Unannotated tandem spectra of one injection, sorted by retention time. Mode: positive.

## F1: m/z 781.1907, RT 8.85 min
173.118 | 68 / 175.133 | 77 / 177.101 | 72 / 181.037 | 80 / 225.064 | 118 / 228.034 | 72 / 241.250 | 101 / 268.980 | 72 / 300.056 | 84 / 317.689 | 135 /
357.070 | 70 / 373.108 | 72 / 380.326 | 84 / 445.122 | 84 / 446.125 | 101 / 469.349 | 80 / 491.364 | 70 / 523.136 | 70 / 604.770 | 77 / 777.243 | 70 /
779.061 | 72 / 781.185 | 999

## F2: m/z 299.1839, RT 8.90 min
83.062 | 69 / 141.091 | 79 / 185.116 | 69 / 213.124 | 60 / 219.991 | 53 / 241.065 | 66 / 253.179 | 56 / 282.274 | 60 / 299.181 | 999

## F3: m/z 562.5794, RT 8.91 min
107.966 | 47 / 190.911 | 69 / 217.102 | 49 / 225.021 | 73 / 259.044 | 64 / 281.296 | 333 / 282.280 | 999 / 283.266 | 62 / 299.298 | 82 / 305.147 | 56 /
309.326 | 176 / 310.312 | 730 / 327.335 | 92 / 337.118 | 43 / 396.178 | 45 / 410.134 | 41 / 413.042 | 54 / 423.252 | 54 / 426.361 | 49 / 461.389 | 43 /
467.272 | 43 / 555.321 | 45

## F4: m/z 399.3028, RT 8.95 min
97.065 | 67 / 115.964 | 52 / 123.039 | 82 / 161.135 | 73 / 209.071 | 49 / 278.146 | 58 / 356.050 | 58 / 358.001 | 161 / 361.102 | 67 / 361.812 | 73 /
377.991 | 79 / 381.420 | 67 / 382.411 | 52 / 397.291 | 119 / 397.326 | 55 / 399.304 | 999

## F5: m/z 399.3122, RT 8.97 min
115.964 | 47 / 131.082 | 43 / 149.983 | 58 / 190.901 | 76 / 233.080 | 33 / 254.100 | 41 / 258.873 | 41 / 264.154 | 47 / 336.988 | 39 / 352.842 | 52 /
356.979 | 58 / 357.238 | 43 / 357.990 | 64 / 368.999 | 47 / 371.152 | 66 / 378.001 | 132 / 379.009 | 91 / 386.999 | 47 / 397.127 | 50 / 397.211 | 37 /
397.292 | 95 / 399.308 | 999

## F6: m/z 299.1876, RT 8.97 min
165.125 | 696 / 218.115 | 848 / 283.185 | 727 / 297.278 | 999

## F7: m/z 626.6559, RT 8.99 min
190.901 | 88 / 243.944 | 61 / 245.936 | 105 / 247.937 | 60 / 248.978 | 57 / 287.958 | 34 / 288.943 | 32 / 290.934 | 33 / 312.940 | 40 / 333.957 | 49 /
351.953 | 33 / 372.967 | 33 / 393.965 | 56 / 394.972 | 50 / 455.993 | 40 / 478.988 | 44 / 541.009 | 78 / 542.014 | 61 / 559.011 | 46 / 623.032 | 999 /
624.032 | 338 / 625.038 | 43

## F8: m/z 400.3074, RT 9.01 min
115.965 | 201 / 138.063 | 223 / 161.014 | 115 / 212.911 | 302 / 238.029 | 158 / 300.168 | 201 / 359.178 | 244 / 367.999 | 237 / 387.003 | 280 / 387.999 | 151 /
398.449 | 137 / 400.310 | 999

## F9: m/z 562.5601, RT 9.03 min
120.968 | 73 / 125.095 | 80 / 127.051 | 70 / 139.115 | 66 / 155.073 | 113 / 179.185 | 103 / 240.892 | 76 / 281.293 | 382 / 282.278 | 999 / 283.285 | 100 /
284.285 | 183 / 293.133 | 70 / 299.311 | 169 / 309.279 | 66 / 309.328 | 100 / 310.312 | 468 / 311.308 | 113 / 327.352 | 86 / 365.195 | 73 / 391.308 | 76 /
521.155 | 76 / 562.568 | 544

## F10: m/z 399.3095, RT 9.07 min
113.047 | 59 / 115.958 | 45 / 120.965 | 59 / 149.135 | 49 / 173.076 | 54 / 247.926 | 40 / 248.922 | 47 / 262.038 | 54 / 283.263 | 40 / 316.145 | 42 /
327.304 | 40 / 336.995 | 111 / 353.153 | 77 / 397.268 | 45 / 397.332 | 40 / 399.311 | 999

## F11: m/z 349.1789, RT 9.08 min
98.987 | 51 / 163.148 | 64 / 305.149 | 75 / 346.990 | 45 / 347.180 | 77 / 347.322 | 53 / 349.180 | 999

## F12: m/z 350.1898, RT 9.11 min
80.942 | 127 / 184.976 | 145 / 199.202 | 127 / 251.117 | 121 / 287.142 | 115 / 346.097 | 97 / 348.215 | 151 / 350.187 | 999

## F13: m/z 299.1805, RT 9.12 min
89.060 | 73 / 132.989 | 70 / 165.099 | 113 / 174.042 | 104 / 253.179 | 82 / 254.179 | 49 / 261.220 | 61 / 297.239 | 61 / 299.180 | 999

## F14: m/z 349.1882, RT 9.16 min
182.942 | 47 / 225.897 | 45 / 287.159 | 49 / 293.183 | 47 / 300.913 | 36 / 301.070 | 36 / 329.105 | 70 / 347.168 | 76 / 349.184 | 999

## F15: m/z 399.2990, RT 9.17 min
114.055 | 536 / 123.118 | 390 / 147.053 | 463 / 147.112 | 682 / 159.110 | 438 / 184.891 | 414 / 203.040 | 463 / 289.939 | 463 / 312.888 | 487 / 353.136 | 560 /
363.139 | 536 / 366.003 | 512 / 368.012 | 877 / 374.146 | 512 / 378.005 | 463 / 397.300 | 999

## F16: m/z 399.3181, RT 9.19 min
97.065 | 574 / 150.982 | 574 / 181.982 | 524 / 205.120 | 424 / 247.930 | 549 / 284.804 | 599 / 311.309 | 724 / 341.269 | 424 / 368.003 | 974 / 397.293 | 999

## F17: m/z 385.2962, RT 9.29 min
113.060 | 647 / 121.057 | 549 / 123.040 | 411 / 169.206 | 392 / 170.115 | 333 / 170.152 | 392 / 197.086 | 627 / 248.171 | 510 / 289.034 | 333 / 315.159 | 431 /
339.150 | 353 / 379.823 | 666 / 383.179 | 470 / 383.232 | 392 / 383.285 | 999 / 383.330 | 510

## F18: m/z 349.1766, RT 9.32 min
190.131 | 340 / 209.069 | 489 / 211.936 | 510 / 214.063 | 446 / 226.162 | 383 / 282.817 | 383 / 331.156 | 404 / 347.170 | 999

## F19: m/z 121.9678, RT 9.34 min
121.044 | 313 / 121.104 | 470 / 121.950 | 411 / 121.970 | 627 / 122.071 | 999 / 122.098 | 803

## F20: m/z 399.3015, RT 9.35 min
115.959 | 484 / 137.962 | 575 / 165.132 | 545 / 179.109 | 636 / 247.093 | 515 / 248.920 | 697 / 251.101 | 606 / 253.145 | 999 / 283.283 | 757 / 288.180 | 787 /
302.287 | 727 / 339.150 | 575 / 339.257 | 545 / 376.962 | 636 / 382.110 | 575 / 397.184 | 636 / 397.291 | 666 / 397.408 | 515

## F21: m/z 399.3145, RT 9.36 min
115.963 | 999 / 123.120 | 591 / 165.080 | 367 / 177.981 | 632 / 184.896 | 387 / 188.900 | 449 / 193.079 | 612 / 197.072 | 367 / 245.940 | 387 / 256.114 | 347 /
302.818 | 428 / 339.146 | 387 / 341.275 | 612 / 352.671 | 530 / 357.989 | 530 / 377.287 | 347 / 379.175 | 347 / 381.281 | 469 / 391.730 | 428 / 397.287 | 652 /
397.332 | 673

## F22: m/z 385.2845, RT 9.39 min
132.984 | 212 / 167.104 | 234 / 193.083 | 191 / 209.185 | 181 / 212.198 | 170 / 221.945 | 170 / 233.071 | 234 / 233.112 | 202 / 253.165 | 223 / 255.128 | 404 /
310.221 | 351 / 319.851 | 212 / 325.122 | 244 / 338.338 | 202 / 367.288 | 202 / 368.392 | 181 / 383.274 | 521 / 383.315 | 999

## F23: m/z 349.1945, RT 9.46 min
247.006 | 428 / 270.036 | 476 / 287.234 | 381 / 301.075 | 404 / 347.179 | 999 / 347.212 | 523

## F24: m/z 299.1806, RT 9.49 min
89.058 | 79 / 147.117 | 91 / 185.887 | 56 / 253.175 | 62 / 258.157 | 47 / 272.862 | 59 / 299.185 | 999

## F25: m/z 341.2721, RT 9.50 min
118.969 | 792 / 132.974 | 999 / 154.048 | 861 / 155.134 | 723 / 173.083 | 586 / 184.890 | 861 / 209.070 | 792 / 233.081 | 965 / 236.925 | 551 / 254.974 | 551 /
339.137 | 689 / 339.174 | 792 / 339.242 | 965

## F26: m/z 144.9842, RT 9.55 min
121.965 | 999 / 123.967 | 87 / 131.963 | 176 / 144.981 | 672

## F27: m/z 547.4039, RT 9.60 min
82.946 | 45 / 113.132 | 77 / 165.017 | 83 / 190.066 | 47 / 193.014 | 363 / 194.016 | 148 / 211.018 | 65 / 281.122 | 47 / 292.020 | 41 / 295.261 | 55 /
304.081 | 45 / 305.138 | 999 / 306.142 | 195 / 323.147 | 193 / 324.151 | 81 / 341.167 | 93 / 376.946 | 59 / 377.158 | 45 / 405.197 | 43 / 494.004 | 69 /
545.362 | 85 / 545.406 | 100

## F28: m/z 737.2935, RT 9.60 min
81.027 | 125 / 123.056 | 81 / 130.090 | 84 / 134.998 | 67 / 177.115 | 81 / 190.907 | 88 / 225.178 | 81 / 244.119 | 111 / 281.287 | 74 / 295.150 | 78 /
319.206 | 74 / 323.128 | 78 / 359.825 | 122 / 457.260 | 196 / 569.378 | 999 / 570.347 | 115 / 570.395 | 486 / 571.040 | 108 / 571.397 | 91 / 572.724 | 71 /
734.998 | 149 / 735.513 | 84

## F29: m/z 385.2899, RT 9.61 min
193.058 | 121 / 209.118 | 59 / 214.137 | 73 / 215.256 | 62 / 223.091 | 67 / 237.106 | 98 / 262.876 | 67 / 278.132 | 90 / 296.083 | 59 / 301.997 | 56 /
303.300 | 62 / 339.355 | 62 / 339.823 | 73 / 340.992 | 56 / 343.895 | 70 / 350.826 | 76 / 373.117 | 56 / 382.970 | 70 / 383.005 | 65 / 383.235 | 115 /
383.279 | 146 / 385.295 | 999

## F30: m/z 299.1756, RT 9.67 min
90.972 | 694 / 103.034 | 583 / 121.081 | 999 / 130.158 | 750 / 153.131 | 555 / 184.889 | 500 / 189.124 | 527 / 231.037 | 527 / 239.089 | 555 / 252.873 | 694 /
255.127 | 583 / 275.911 | 583 / 283.171 | 721 / 296.999 | 777 / 297.244 | 999

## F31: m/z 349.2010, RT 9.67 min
98.991 | 999 / 141.089 | 542 / 183.019 | 485 / 187.118 | 514 / 207.096 | 571 / 303.056 | 571 / 329.206 | 799 / 333.274 | 514 / 347.161 | 457 / 347.186 | 970

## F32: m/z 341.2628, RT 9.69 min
98.061 | 628 / 208.105 | 514 / 281.057 | 656 / 285.036 | 999 / 295.124 | 542 / 323.245 | 457 / 325.028 | 599 / 325.283 | 656 / 338.999 | 685 / 339.172 | 514 /
339.247 | 999

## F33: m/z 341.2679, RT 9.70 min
111.052 | 80 / 123.041 | 104 / 145.100 | 83 / 162.902 | 74 / 164.137 | 54 / 173.057 | 68 / 179.091 | 83 / 193.071 | 71 / 204.984 | 54 / 229.026 | 89 /
275.040 | 56 / 295.114 | 77 / 296.098 | 62 / 304.307 | 59 / 324.967 | 51 / 339.149 | 143 / 339.182 | 134 / 341.265 | 999

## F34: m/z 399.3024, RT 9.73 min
78.976 | 33 / 114.074 | 43 / 154.055 | 42 / 156.979 | 33 / 161.137 | 34 / 172.975 | 37 / 203.015 | 43 / 235.085 | 60 / 235.123 | 33 / 238.919 | 48 /
249.117 | 33 / 285.958 | 48 / 330.966 | 42 / 357.992 | 37 / 359.991 | 34 / 367.999 | 40 / 377.001 | 55 / 378.008 | 138 / 389.086 | 36 / 394.975 | 46 /
397.286 | 55 / 399.308 | 999

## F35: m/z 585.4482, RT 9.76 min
82.945 | 46 / 132.073 | 52 / 159.044 | 44 / 173.078 | 36 / 190.900 | 55 / 205.076 | 35 / 242.922 | 41 / 247.062 | 37 / 250.863 | 61 / 251.082 | 39 /
253.105 | 35 / 263.090 | 61 / 288.951 | 37 / 341.175 | 41 / 364.937 | 35 / 370.121 | 35 / 415.208 | 39 / 416.767 | 50 / 502.982 | 48 / 525.224 | 43 /
571.931 | 43 / 585.448 | 999

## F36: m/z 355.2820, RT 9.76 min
103.070 | 51 / 133.974 | 72 / 153.050 | 63 / 170.076 | 66 / 173.092 | 66 / 230.095 | 54 / 233.110 | 51 / 285.929 | 66 / 311.162 | 60 / 319.086 | 90 /
335.147 | 60 / 338.340 | 60 / 350.695 | 75 / 353.118 | 54 / 353.193 | 63 / 353.251 | 84 / 355.283 | 999

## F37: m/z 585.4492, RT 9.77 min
125.067 | 29 / 171.123 | 41 / 179.101 | 25 / 214.039 | 22 / 225.874 | 26 / 248.850 | 29 / 266.922 | 23 / 292.965 | 23 / 295.157 | 28 / 299.302 | 24 /
311.320 | 23 / 325.147 | 23 / 374.927 | 22 / 382.865 | 22 / 447.231 | 25 / 518.944 | 22 / 530.394 | 35 / 546.002 | 27 / 555.521 | 24 / 565.550 | 22 /
582.379 | 26 / 585.449 | 999

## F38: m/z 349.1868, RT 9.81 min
112.038 | 42 / 116.983 | 25 / 133.973 | 43 / 183.057 | 22 / 209.079 | 35 / 250.261 | 37 / 267.165 | 33 / 270.127 | 25 / 291.115 | 36 / 301.928 | 25 /
305.137 | 25 / 307.301 | 26 / 331.191 | 32 / 333.204 | 22 / 345.985 | 25 / 347.100 | 24 / 347.163 | 62 / 349.184 | 999

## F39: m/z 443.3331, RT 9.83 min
80.948 | 43 / 95.082 | 49 / 102.063 | 37 / 137.057 | 37 / 225.038 | 52 / 237.114 | 41 / 246.907 | 58 / 254.972 | 39 / 258.985 | 41 / 260.011 | 37 /
273.019 | 58 / 277.011 | 39 / 315.193 | 37 / 315.269 | 45 / 389.234 | 43 / 392.778 | 43 / 412.307 | 45 / 437.984 | 39 / 441.210 | 47 / 441.259 | 39 /
441.311 | 127 / 443.336 | 999

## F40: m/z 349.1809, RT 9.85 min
135.104 | 38 / 163.904 | 27 / 175.058 | 34 / 201.110 | 45 / 208.992 | 29 / 282.879 | 31 / 283.142 | 31 / 291.152 | 33 / 324.911 | 34 / 347.169 | 29 /
347.262 | 34 / 349.181 | 999

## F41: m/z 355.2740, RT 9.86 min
160.017 | 423 / 169.048 | 339 / 190.903 | 999 / 217.079 | 373 / 303.023 | 389 / 319.071 | 610 / 331.300 | 288 / 332.872 | 322 / 353.190 | 491 / 353.239 | 389

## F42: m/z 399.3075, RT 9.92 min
114.077 | 50 / 123.038 | 41 / 124.043 | 40 / 133.969 | 60 / 173.126 | 36 / 190.900 | 37 / 191.025 | 31 / 191.895 | 38 / 197.996 | 36 / 199.937 | 31 /
235.894 | 33 / 288.993 | 56 / 292.900 | 34 / 293.208 | 33 / 366.993 | 56 / 368.993 | 57 / 374.924 | 33 / 376.993 | 33 / 387.008 | 100 / 393.962 | 53 /
397.291 | 125 / 399.308 | 999

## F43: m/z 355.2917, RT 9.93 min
115.068 | 312 / 286.985 | 281 / 353.192 | 453 / 353.274 | 999

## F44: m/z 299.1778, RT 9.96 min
100.071 | 75 / 132.985 | 177 / 148.084 | 58 / 154.078 | 68 / 156.064 | 89 / 204.915 | 55 / 215.126 | 78 / 231.066 | 75 / 236.131 | 92 / 236.889 | 78 /
244.172 | 68 / 253.183 | 78 / 270.063 | 78 / 278.972 | 68 / 283.184 | 68 / 297.225 | 61 / 299.182 | 999

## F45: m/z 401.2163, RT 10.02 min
82.939 | 53 / 115.966 | 53 / 118.940 | 62 / 180.966 | 51 / 191.144 | 78 / 208.963 | 67 / 263.019 | 64 / 291.068 | 57 / 324.651 | 113 / 345.196 | 67 /
346.149 | 76 / 352.677 | 386 / 353.183 | 53 / 353.668 | 62 / 357.999 | 145 / 360.196 | 87 / 368.018 | 57 / 377.994 | 53 / 389.711 | 55 / 399.211 | 69 /
399.307 | 999 / 401.211 | 85

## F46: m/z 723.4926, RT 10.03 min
439.206 | 33 / 495.264 | 65 / 551.325 | 52 / 607.387 | 70 / 663.455 | 171 / 664.461 | 81 / 685.436 | 999 / 686.439 | 288

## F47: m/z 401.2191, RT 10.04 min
115.961 | 107 / 117.958 | 69 / 129.991 | 56 / 159.968 | 41 / 173.095 | 43 / 192.128 | 46 / 232.062 | 43 / 239.122 | 45 / 264.051 | 41 / 326.155 | 48 /
337.994 | 51 / 348.996 | 58 / 352.680 | 432 / 353.124 | 65 / 353.176 | 73 / 353.678 | 46 / 389.703 | 73 / 390.203 | 88 / 396.718 | 61 / 398.331 | 41 /
399.115 | 46 / 399.306 | 999

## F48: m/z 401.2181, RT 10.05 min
115.962 | 125 / 191.147 | 52 / 198.996 | 52 / 229.911 | 56 / 235.036 | 75 / 263.104 | 50 / 269.940 | 48 / 280.081 | 65 / 324.659 | 47 / 341.189 | 58 /
346.997 | 50 / 352.678 | 257 / 353.179 | 248 / 354.197 | 48 / 354.681 | 101 / 357.983 | 73 / 359.993 | 61 / 360.161 | 65 / 368.001 | 88 / 373.189 | 56 /
376.095 | 58 / 399.307 | 999

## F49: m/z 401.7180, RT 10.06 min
115.965 | 117 / 133.976 | 117 / 161.966 | 68 / 174.057 | 98 / 189.129 | 68 / 229.924 | 68 / 249.074 | 68 / 265.901 | 73 / 279.050 | 73 / 320.057 | 71 /
323.248 | 87 / 345.211 | 93 / 352.682 | 534 / 353.678 | 82 / 354.180 | 169 / 366.994 | 125 / 367.995 | 112 / 368.997 | 139 / 378.012 | 259 / 379.005 | 71 /
395.148 | 71 / 399.306 | 999

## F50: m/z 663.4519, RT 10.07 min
151.072 | 29 / 244.161 | 30 / 251.035 | 30 / 307.953 | 37 / 327.079 | 59 / 377.215 | 33 / 380.902 | 30 / 383.138 | 150 / 384.138 | 48 / 439.203 | 225 /
440.213 | 61 / 494.011 | 31 / 495.262 | 295 / 496.266 | 142 / 497.273 | 34 / 551.330 | 149 / 552.328 | 87 / 583.411 | 32 / 607.397 | 328 / 608.391 | 105 /
661.450 | 33 / 663.457 | 999

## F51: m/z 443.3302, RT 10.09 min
107.965 | 51 / 138.067 | 66 / 166.052 | 53 / 180.105 | 53 / 181.083 | 51 / 195.098 | 53 / 224.009 | 55 / 312.137 | 77 / 340.985 | 69 / 344.656 | 66 /
345.175 | 60 / 352.679 | 77 / 353.677 | 102 / 354.181 | 93 / 361.187 | 62 / 389.707 | 124 / 390.208 | 111 / 390.706 | 62 / 391.202 | 62 / 440.174 | 71 /
441.308 | 82 / 443.334 | 999

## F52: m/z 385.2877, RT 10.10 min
107.969 | 70 / 123.042 | 54 / 217.073 | 43 / 253.131 | 54 / 255.124 | 83 / 267.138 | 56 / 275.094 | 81 / 316.160 | 75 / 317.125 | 48 / 333.823 | 59 /
343.809 | 51 / 383.161 | 110 / 383.202 | 91 / 383.310 | 150 / 385.293 | 999

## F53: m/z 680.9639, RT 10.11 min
115.035 | 500 / 117.963 | 435 / 151.006 | 371 / 190.892 | 435 / 196.105 | 387 / 217.110 | 371 / 224.092 | 500 / 238.141 | 709 / 328.081 | 371 / 383.120 | 403 /
384.263 | 548 / 400.809 | 548 / 495.261 | 999 / 607.391 | 983 / 642.644 | 387 / 662.242 | 612 / 665.474 | 387 / 677.102 | 419 / 678.057 | 419 / 678.924 | 403 /
679.436 | 403 / 680.969 | 886

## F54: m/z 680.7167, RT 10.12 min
80.948 | 153 / 209.081 | 116 / 326.009 | 211 / 328.170 | 137 / 334.217 | 137 / 343.010 | 148 / 343.164 | 137 / 367.340 | 127 / 371.272 | 116 / 396.925 | 148 /
466.307 | 132 / 495.273 | 418 / 510.990 | 148 / 551.322 | 349 / 609.399 | 185 / 641.440 | 238 / 641.926 | 143 / 653.921 | 127 / 660.654 | 185 / 663.423 | 169 /
677.204 | 127 / 680.720 | 999

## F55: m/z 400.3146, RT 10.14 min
116.980 | 187 / 133.987 | 154 / 135.007 | 236 / 179.077 | 236 / 193.197 | 317 / 247.937 | 195 / 261.049 | 236 / 264.931 | 162 / 272.941 | 162 / 285.947 | 276 /
291.192 | 203 / 307.957 | 227 / 311.949 | 219 / 331.940 | 187 / 349.990 | 195 / 355.008 | 179 / 368.990 | 162 / 369.266 | 211 / 378.001 | 431 / 379.004 | 236 /
398.340 | 276 / 400.316 | 999

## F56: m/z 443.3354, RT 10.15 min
135.009 | 62 / 137.056 | 76 / 174.938 | 52 / 179.070 | 62 / 179.125 | 76 / 203.058 | 74 / 209.079 | 55 / 233.977 | 59 / 238.921 | 55 / 239.089 | 48 /
253.102 | 67 / 261.011 | 52 / 266.146 | 64 / 305.154 | 67 / 313.032 | 59 / 329.105 | 55 / 348.880 | 48 / 352.684 | 124 / 399.049 | 52 / 441.224 | 102 /
441.329 | 78 / 443.335 | 999

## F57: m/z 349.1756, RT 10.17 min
158.971 | 423 / 277.177 | 295 / 279.910 | 346 / 287.160 | 269 / 331.190 | 346 / 347.193 | 999

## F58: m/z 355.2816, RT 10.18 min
120.986 | 64 / 164.915 | 55 / 176.038 | 90 / 201.077 | 71 / 332.883 | 61 / 353.171 | 71 / 353.254 | 109 / 355.278 | 999

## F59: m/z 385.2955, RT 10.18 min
80.957 | 82 / 124.014 | 65 / 149.096 | 87 / 193.090 | 57 / 216.924 | 42 / 274.020 | 70 / 296.946 | 62 / 316.991 | 55 / 317.113 | 60 / 323.151 | 62 /
383.205 | 87 / 383.232 | 65 / 383.280 | 175 / 383.313 | 62 / 385.293 | 999

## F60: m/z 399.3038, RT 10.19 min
115.962 | 89 / 117.957 | 38 / 131.079 | 40 / 133.973 | 63 / 149.097 | 40 / 162.065 | 38 / 191.906 | 40 / 212.918 | 38 / 221.114 | 51 / 331.949 | 40 /
333.951 | 36 / 356.995 | 36 / 357.995 | 63 / 359.011 | 36 / 367.006 | 53 / 367.999 | 38 / 377.006 | 76 / 378.012 | 65 / 396.797 | 35 / 397.166 | 63 /
397.304 | 66 / 399.309 | 999

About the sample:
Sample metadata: a blank or control run
